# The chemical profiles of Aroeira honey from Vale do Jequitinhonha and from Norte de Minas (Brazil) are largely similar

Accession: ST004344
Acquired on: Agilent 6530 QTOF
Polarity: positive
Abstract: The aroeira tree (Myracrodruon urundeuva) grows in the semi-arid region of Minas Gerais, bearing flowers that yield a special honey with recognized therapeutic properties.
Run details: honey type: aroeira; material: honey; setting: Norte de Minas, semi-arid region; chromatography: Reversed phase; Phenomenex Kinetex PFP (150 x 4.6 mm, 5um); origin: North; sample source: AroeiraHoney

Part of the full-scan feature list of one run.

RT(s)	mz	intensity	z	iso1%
372	158.151	1.3e3	-	-
373	173.071	2.2e3	-	-
373	437.164	1.7e3	-	-
373	122.968	1.4e3	-	-
373	392.290	9.7e2	-	-
373	120.907	9.6e2	-	-
374	107.050	1.7e3	-	-
374	208.097	1.2e3	-	-
375	351.121	2.9e3	-	-
375	412.218	2.8e3	-	-
375	122.056	1.2e3	-	-
375	303.146	1.0e3	-	-
375	207.032	9.9e2	-	-
375	220.097	2.5e3	-	-
375	217.105	1.1e3	-	-
376	246.113	3.6e3	1	17
376	244.098	1.9e3	-	-
376	274.107	1.8e3	-	-
376	174.092	1.4e3	-	-
376	194.118	2.6e3	-	-
376	135.044	1.9e3	-	-
376	166.086	1.7e3	-	-
376	149.057	1.7e3	-	-
376	129.102	1.1e3	-	-
376	280.118	9.7e2	-	-
377	115.055	1.1e3	-	-
377	193.929	1.1e3	-	-
377	154.977	1.0e3	-	-
377	248.149	9.8e2	-	-
377	119.049	9.6e2	-	-
377	244.942	1.9e3	-	-
377	142.065	1.7e3	-	-
377	131.072	1.2e3	-	-
377	159.067	1.1e3	-	-
377	158.060	1.0e3	-	-
378	132.081	3.9e3	-	-
378	143.072	2.5e3	-	-
378	120.953	1.6e3	-	-
378	131.069	1.6e3	-	-
378	136.076	1.5e3	-	-
